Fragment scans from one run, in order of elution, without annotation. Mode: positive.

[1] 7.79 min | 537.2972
125.132 96
141.068 88
173.131 92
177.121 67
184.894 73
201.159 76
202.004 86
202.901 73
207.039 73
328.893 80
329.085 86
348.149 90
357.015 86
382.816 69
390.995 100
425.652 73
441.198 86
475.877 84
497.590 84
500.092 73
513.111 86
527.269 96

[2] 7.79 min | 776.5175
109.075 23
114.089 44
116.105 16
137.043 19
147.086 16
383.142 41
384.145 16
438.798 18
439.201 60
440.211 24
495.261 100
496.269 42
551.321 71
552.333 46
557.423 16
607.389 67
608.385 44
663.444 56
664.439 35
665.461 18
773.439 26
774.026 19

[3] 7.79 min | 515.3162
127.054 23
143.859 24
149.130 22
151.147 23
175.106 23
177.118 27
179.025 23
203.177 21
229.959 23
251.039 23
291.071 38
292.076 22
303.168 22
336.791 24
347.140 74
348.143 26
349.127 22
397.797 22
403.193 100
403.245 24
404.198 24
471.359 22

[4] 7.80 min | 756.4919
94.066 100
94.087 13
95.066 27
98.070 11
124.832 12
204.179 12
223.063 14
267.904 11
309.109 14
337.844 12
341.133 11
406.888 11
439.196 16
551.323 17
557.381 12
685.429 42
686.438 43
693.418 17
701.892 11
713.398 12
721.383 12
756.498 17

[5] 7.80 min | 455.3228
116.868 59
163.996 58
190.013 63
191.009 56
193.014 56
204.034 49
209.026 64
210.005 67
210.987 52
222.823 51
223.998 52
224.051 49
235.192 64
239.192 68
329.999 52
342.012 49
357.020 100
372.990 52
374.046 52
377.991 62
379.013 53
392.045 66

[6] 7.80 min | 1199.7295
252.884 15
531.459 15
532.437 18
533.469 21
534.464 25
535.287 18
536.403 17
536.588 17
537.310 100
537.397 41
538.050 14
538.311 43
538.393 31
538.498 14
539.426 42
541.366 17
541.430 38
663.469 14
685.424 33
686.431 18
686.657 18
687.444 14

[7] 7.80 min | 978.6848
141.004 22
215.270 22
306.908 19
313.242 24
315.178 20
315.263 21
316.262 100
317.266 48
319.162 21
440.208 19
495.250 42
495.285 43
496.278 22
520.822 19
551.328 21
552.342 38
601.385 26
663.448 39
664.434 20
975.732 69
976.736 84
978.699 19

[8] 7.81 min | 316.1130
93.071 41
100.995 42
105.043 64
108.078 47
117.073 48
119.085 46
123.077 63
126.009 92
128.064 39
129.075 46
134.949 43
141.020 89
144.074 62
154.016 72
156.010 45
168.079 44
179.076 44
197.084 82
216.042 75
230.043 57
260.059 100
262.053 59

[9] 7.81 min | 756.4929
62.046 20
94.036 18
94.066 97
95.070 16
124.126 15
203.001 18
316.091 18
332.215 16
423.208 20
429.302 15
495.275 15
551.345 16
560.002 15
587.253 14
675.971 15
685.427 100
686.446 27
687.439 23
688.451 18
721.138 23
754.519 30
756.485 15

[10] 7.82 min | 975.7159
148.075 45
246.928 49
311.191 56
311.247 58
312.270 46
315.345 48
316.126 53
316.158 45
316.262 100
318.285 48
352.214 55
495.267 92
496.263 46
496.339 51
523.365 54
551.321 57
551.333 53
552.315 90
607.391 46
663.458 52
664.457 58
677.465 51

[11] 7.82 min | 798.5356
130.156 8
133.075 11
134.093 13
136.112 100
137.082 8
137.109 23
138.109 14
140.105 10
181.087 10
236.148 9
399.045 8
400.028 9
439.198 8
539.344 10
598.404 8
609.399 10
641.930 9
685.415 9
748.448 9
756.353 10
795.516 8
796.506 13

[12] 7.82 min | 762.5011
98.070 30
100.073 35
117.960 33
170.018 41
182.131 35
184.989 32
278.125 35
327.069 41
329.193 37
439.206 45
478.077 43
495.263 100
496.264 48
496.995 30
512.358 45
551.333 54
552.299 45
607.388 48
663.450 58
711.390 30
725.367 30
725.423 30

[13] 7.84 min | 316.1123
47.928 56
95.085 44
108.053 44
119.090 83
123.079 43
129.070 39
154.018 100
154.071 39
160.082 41
162.902 43
197.078 61
200.212 44
216.039 44
222.104 46
228.061 43
230.042 39
257.165 40
260.057 63
262.059 62
286.221 48
300.231 97
301.236 51

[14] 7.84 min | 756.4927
94.064 100
95.051 20
95.065 19
148.123 22
175.140 21
423.175 21
424.269 19
495.268 22
648.407 28
650.263 19
685.432 96
686.437 79
687.450 32
688.446 26
691.906 18
692.876 18
693.409 30
693.887 22
703.280 20
721.368 20
722.370 25
752.469 21

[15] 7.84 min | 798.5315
47.023 11
65.972 10
121.090 10
132.984 12
134.097 17
136.082 10
136.112 100
137.108 50
138.108 14
226.952 9
388.264 10
440.217 13
495.186 9
495.266 16
551.321 14
608.400 11
685.432 26
686.434 16
687.586 9
795.521 25
795.601 10
796.513 13

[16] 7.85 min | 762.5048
100.074 37
102.128 19
199.095 19
319.924 27
383.139 21
430.309 27
439.207 52
440.204 31
495.261 100
496.261 37
496.840 23
551.330 78
552.312 27
553.343 19
607.380 36
608.390 22
664.461 25
685.441 32
709.337 20
725.367 25
758.507 20
759.021 34

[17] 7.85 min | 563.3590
109.101 17
151.071 13
157.102 15
170.057 16
184.889 10
205.193 10
207.094 13
226.948 13
236.136 15
304.198 12
323.083 13
352.688 11
365.295 13
369.189 13
423.200 12
448.267 11
473.787 11
529.630 10
533.706 13
561.380 36
561.538 13
563.366 100

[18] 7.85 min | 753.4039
94.067 16
584.810 9
612.932 13
647.427 13
649.419 13
664.302 13
685.431 100
686.435 74
686.525 10
691.381 11
691.421 16
691.917 23
692.408 17
694.348 10
703.644 11
709.375 11
710.378 17
711.376 27
712.373 15
713.430 11
717.871 9
750.500 13

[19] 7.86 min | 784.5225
107.073 4
122.097 100
123.095 13
124.087 15
383.139 2
439.199 6
495.264 9
496.263 2
551.327 9
607.386 4

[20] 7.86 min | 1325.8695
383.136 3
439.200 17
440.204 5
495.265 97
496.265 29
497.270 6
551.327 86
552.329 32
553.328 6
554.334 3
607.389 92
608.392 36
609.396 7
610.402 3
663.329 2
663.451 100
663.951 2
664.457 56
665.454 13
666.462 2

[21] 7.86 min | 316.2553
65.027 15
100.999 16
107.046 15
120.083 15
154.014 15
169.030 17
189.886 18
194.036 18
203.128 17
231.056 19
232.168 17
244.169 18
246.175 16
274.031 16
284.205 18
286.213 25
300.095 19
300.229 100
300.302 17
301.241 69
302.243 17
314.310 18

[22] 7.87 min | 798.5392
76.081 6
107.079 7
121.036 5
121.089 5
131.056 6
133.075 9
134.098 9
135.058 6
136.023 9
136.077 5
136.111 100
136.154 5
137.105 24
138.058 6
157.102 6
327.073 6
440.200 7
607.395 9
685.428 8
759.344 5
795.518 12
796.547 14

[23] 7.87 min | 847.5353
101.065 28
105.129 27
105.919 26
128.070 25
128.106 30
182.188 48
183.967 28
184.112 41
185.109 54
186.093 42
186.107 38
186.118 59
186.224 49
188.107 72
190.157 65
439.152 30
495.270 29
684.203 27
685.435 100
686.436 51
816.501 26
845.052 37

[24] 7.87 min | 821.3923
86.928 11
130.071 11
142.108 13
147.106 12
155.095 10
156.078 11
157.083 14
158.096 100
158.134 13
159.094 11
161.106 99
162.128 17
255.232 13
332.027 11
542.343 11
599.397 12
603.248 12
607.406 14
663.434 11
685.435 67
686.435 31
687.421 15

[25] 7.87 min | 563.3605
95.087 100
109.098 59
114.094 55
147.127 60
172.108 45
177.113 47
234.149 40
247.222 61
268.953 45
292.186 40
315.139 57
358.227 51
363.171 40
389.795 51
416.194 40
481.682 40
501.368 48
507.504 41
521.422 40
561.349 43
561.404 53
561.509 42

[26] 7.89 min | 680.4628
251.049 6
307.112 3
327.078 14
328.083 5
363.171 6
383.138 37
384.141 11
439.203 90
440.204 32
441.210 3
495.264 100
496.268 40
497.279 6
551.328 79
552.331 33
553.336 7
607.387 53
608.391 28
609.394 5
663.452 17
664.458 9
680.461 3

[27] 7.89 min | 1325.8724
383.139 2
439.204 15
440.206 5
495.265 84
496.269 25
497.273 4
551.328 74
552.331 28
553.334 6
607.390 81
608.394 29
609.393 6
663.452 100
664.457 42
665.457 13
666.467 2

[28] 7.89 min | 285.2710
103.052 89
103.076 55
149.108 80
150.114 80
157.092 91
162.075 64
169.095 75
171.110 43
172.864 70
183.096 77
185.114 48
194.194 9
196.101 57
197.118 86
210.086 70
210.126 36
212.134 59
226.151 71
230.152 100
232.204 68
238.159 46
266.154 70

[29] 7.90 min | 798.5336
76.892 10
107.072 12
133.079 13
134.097 16
135.098 8
136.111 100
136.140 9
137.109 46
138.095 12
138.110 12
139.049 9
439.210 12
473.977 9
488.785 8
495.266 11
497.253 12
551.316 14
685.434 9
686.439 10
795.540 23
796.536 17
796.585 9

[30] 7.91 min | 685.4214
685.436 100

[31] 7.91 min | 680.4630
147.117 6
251.048 3
307.106 5
327.076 12
363.167 3
383.140 36
384.142 8
385.145 4
439.202 76
440.206 23
441.209 3
495.265 100
496.264 31
497.276 6
551.326 72
552.330 31
553.331 6
607.389 44
608.393 18
663.449 13
664.458 9
665.464 3

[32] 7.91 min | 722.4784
383.139 3
439.202 8
440.205 3
495.264 12
496.267 4
551.325 7
552.332 3
607.388 6
608.390 3
685.435 100
686.439 18

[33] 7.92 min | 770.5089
50.946 9
108.081 100
109.077 34
113.106 12
163.113 8
237.045 8
272.156 8
319.156 7
439.196 11
439.278 16
440.263 12
495.261 16
496.268 8
531.694 8
552.340 9
607.391 14
664.460 9
685.430 15
686.442 16
711.357 10
727.364 9
728.354 12

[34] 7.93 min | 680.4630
147.116 2
307.108 9
327.077 12
383.139 26
384.146 9
439.202 69
440.205 26
441.207 5
495.264 100
496.267 35
497.268 5
551.325 72
552.329 24
553.333 11
607.388 49
608.393 23
609.399 4
610.411 3
663.446 9
663.567 3
664.449 10
680.464 4

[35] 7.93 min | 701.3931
165.081 45
266.992 43
327.069 39
360.177 48
386.407 35
453.261 34
474.675 33
536.353 39
565.450 35
589.315 83
590.302 50
607.376 45
617.389 48
645.384 34
660.453 34
685.442 53
693.433 60
697.323 57
698.953 36
699.400 35
699.442 65
701.394 100

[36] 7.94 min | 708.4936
369.174 20
383.145 67
439.205 62
440.198 32
440.204 45
463.210 24
495.267 100
496.270 48
551.315 70
551.365 23
551.521 22
552.327 24
553.328 23
607.378 48
647.414 56
648.275 30
663.463 27
664.445 26
664.490 24
688.471 34
690.894 23
706.741 28

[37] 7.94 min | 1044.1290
238.202 7
381.303 7
495.256 9
607.368 7
647.245 7
647.412 35
648.421 13
649.448 7
662.440 7
665.310 10
691.412 100
691.914 51
692.411 72
692.913 32
693.412 20
693.887 11
693.922 9
700.926 11
705.353 7
720.383 16
721.379 7
722.391 9

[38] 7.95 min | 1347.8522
685.435 100
686.437 49
687.440 10

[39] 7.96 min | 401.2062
147.117 50
173.977 44
175.111 48
186.092 44
189.168 47
191.147 49
208.038 44
218.023 55
222.018 50
224.016 53
238.153 42
248.058 46
253.094 48
266.024 50
271.101 50
278.084 86
322.060 43
328.047 50
336.061 50
347.063 50
352.679 100
353.181 61

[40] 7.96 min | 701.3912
149.938 53
176.139 78
178.094 63
213.001 56
226.205 51
341.019 79
381.878 71
402.240 59
416.267 60
552.334 52
553.380 59
556.488 63
589.289 79
590.311 67
596.443 55
606.081 59
682.418 59
682.917 60
682.929 75
695.505 55
698.437 56
699.451 100

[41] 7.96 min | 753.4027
93.992 14
94.064 28
94.082 16
186.130 12
424.277 14
495.246 15
537.026 14
552.177 15
584.362 12
607.394 14
685.428 100
686.438 81
687.443 14
691.912 40
692.904 15
693.428 16
709.382 28
710.372 13
711.381 19
720.376 17
722.388 15
750.488 15

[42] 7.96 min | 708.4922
150.097 27
361.307 27
381.890 29
384.144 44
439.196 100
440.207 58
441.328 30
480.233 26
484.999 26
495.269 49
496.269 43
551.328 31
552.328 29
607.385 42
647.418 74
663.457 52
664.447 37
688.472 41
691.914 27
705.466 52
705.520 30
706.449 51

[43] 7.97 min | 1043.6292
380.293 9
383.281 9
384.269 12
591.348 11
647.419 37
648.288 10
648.421 23
649.421 10
662.442 22
663.451 10
664.330 9
691.411 89
691.916 100
692.410 85
692.914 45
693.411 25
693.917 21
694.420 9
720.382 14
721.369 10
722.377 18
723.378 10

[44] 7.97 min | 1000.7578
213.952 12
216.815 11
256.262 21
338.304 11
338.341 100
339.343 20
340.255 10
341.270 14
439.201 14
495.266 49
496.274 42
497.274 13
551.327 54
552.329 33
553.337 14
607.389 25
608.379 22
609.395 12
663.452 52
664.458 13
685.445 13
686.433 17

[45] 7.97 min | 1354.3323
456.798 4
561.590 3
647.413 8
662.430 4
663.442 4
685.434 54
686.438 100
687.438 69
688.446 19
689.439 5
691.410 57
691.912 45
692.418 25
692.910 19
693.415 9
694.408 6
700.417 6
701.430 5
720.378 11
723.387 3
1022.630 3
1023.631 5

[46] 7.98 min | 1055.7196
149.024 2
393.296 51
394.298 13
395.302 2
685.435 100
686.438 45
687.441 9
688.444 2

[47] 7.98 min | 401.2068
55.994 29
83.095 34
116.103 30
119.087 29
126.976 29
154.019 29
190.023 29
191.143 68
208.040 29
216.012 32
230.063 30
244.115 31
246.100 30
262.051 50
263.049 39
297.120 31
311.030 32
345.171 38
345.661 61
352.670 100
353.170 32
353.690 31

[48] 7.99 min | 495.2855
84.094 55
91.055 93
133.101 63
135.125 100
161.131 73
200.862 62
223.078 72
250.068 68
267.080 50
267.113 62
280.867 62
300.816 68
316.792 78
326.738 70
335.222 70
338.847 62
361.258 60
363.213 58
455.769 50
491.901 60
493.230 50
493.331 50

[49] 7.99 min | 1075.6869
301.141 5
302.140 2
413.265 29
414.267 9
415.272 3
685.433 100
686.436 53
687.441 12

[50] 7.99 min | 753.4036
94.065 46
158.958 14
175.137 15
237.097 15
284.199 17
320.839 17
332.211 13
360.026 13
535.290 19
609.276 13
647.391 21
665.455 14
685.432 100
686.435 62
687.447 43
691.898 17
691.914 15
695.356 35
704.343 14
709.384 15
710.385 17
711.381 22

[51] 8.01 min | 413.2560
119.089 27
147.115 26
150.934 34
155.103 32
159.109 29
164.803 21
171.005 30
189.027 39
190.028 20
191.147 20
200.133 25
205.185 27
212.142 39
221.141 32
284.226 29
288.219 28
301.134 100
302.142 31
303.123 27
303.161 34
392.397 25
410.340 24

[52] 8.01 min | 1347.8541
685.435 100
686.439 41
687.439 10

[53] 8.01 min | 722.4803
383.140 5
439.203 8
440.206 2
495.265 13
496.269 5
551.329 9
552.330 3
607.389 7
608.387 3
663.452 2
685.435 100
686.438 14

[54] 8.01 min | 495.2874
105.078 77
142.056 100
145.103 72
187.150 75
190.869 67
238.171 84
251.042 60
251.115 65
277.783 63
279.814 51
285.808 58
320.220 75
326.174 63
330.234 77
338.250 54
338.294 67
358.235 56
361.258 51
382.236 58
406.783 79
491.274 61
493.220 58

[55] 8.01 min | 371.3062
96.964 39
101.059 100
102.066 19
108.849 19
108.880 9
109.101 29
111.045 35
129.055 31
147.066 28
158.094 34
215.083 27
231.098 38
237.165 42
239.081 38
244.109 27
244.289 9
267.002 17
268.132 19
303.244 38
351.016 25
368.322 22
368.415 40

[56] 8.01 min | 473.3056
135.123 26
147.124 22
152.152 26
153.052 22
175.108 23
177.163 21
202.126 22
233.215 25
235.174 30
249.065 47
250.065 36
287.116 24
301.078 21
305.128 45
316.240 21
338.155 21
361.189 100
362.191 25
419.258 23
454.441 25
471.328 40
471.369 22

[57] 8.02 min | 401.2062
147.115 91
191.142 43
220.003 46
222.021 46
246.097 82
251.030 44
262.045 100
263.052 59
265.045 44
266.025 67
271.096 74
274.101 69
278.079 74
291.072 71
292.078 70
297.116 47
317.139 44
344.665 45
352.675 81
354.178 45
362.082 47
367.112 43

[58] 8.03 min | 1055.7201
149.025 15
191.237 5
238.199 4
247.839 4
391.273 8
393.298 49
394.015 4
394.302 25
395.211 4
395.294 5
397.288 4
409.751 5
495.269 5
552.317 5
663.453 6
685.434 100
685.521 5
685.859 5
686.439 49
687.438 8
705.483 4
1051.055 4

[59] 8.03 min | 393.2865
85.890 19
107.074 32
121.026 20
149.023 100
150.031 24
150.092 16
151.030 32
170.914 24
187.142 21
210.126 21
222.125 29
225.033 15
226.130 32
236.237 35
250.128 26
252.185 18
272.898 20
281.174 18
349.261 21
379.467 19
390.334 21

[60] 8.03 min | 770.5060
75.972 7
100.139 7
102.906 8
105.961 7
108.081 100
109.077 50
120.149 7
219.179 11
355.130 8
439.189 11
496.309 7
551.326 18
607.219 7
638.370 7
664.453 12
666.324 8
685.426 17
686.434 7
726.381 7
727.365 9
730.344 7
768.489 8

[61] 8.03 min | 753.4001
94.065 52
179.121 10
437.773 10
535.294 14
605.146 11
647.415 11
648.289 10
648.411 12
663.378 10
663.454 14
685.431 100
686.437 56
687.429 12
687.442 17
691.439 15
692.411 14
692.928 11
709.374 19
720.370 17
721.374 10
751.064 11
751.507 16

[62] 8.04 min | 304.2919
64.047 33
85.927 23
91.067 29
92.057 25
142.022 31
146.110 31
172.939 23
186.125 11
193.953 25
194.005 42
198.122 44
212.236 100
213.236 81
222.116 29
249.138 29
262.117 36
286.212 36
288.152 31
302.292 22
304.288 27

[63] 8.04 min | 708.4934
126.924 32
208.140 37
277.153 34
363.175 37
383.138 42
388.268 32
439.197 63
495.266 78
551.325 100
552.325 77
574.855 37
579.029 35
607.397 78
608.393 68
647.429 42
647.438 39
687.447 39
687.483 33
690.920 34
705.414 32
705.476 40
706.170 32

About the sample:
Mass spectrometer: maXis
Study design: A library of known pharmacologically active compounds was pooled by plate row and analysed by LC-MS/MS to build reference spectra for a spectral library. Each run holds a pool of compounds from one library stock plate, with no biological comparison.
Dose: 10 µM
Run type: standard
Extract: methanol
Data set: NIH Pharmacologically Active Library
Repository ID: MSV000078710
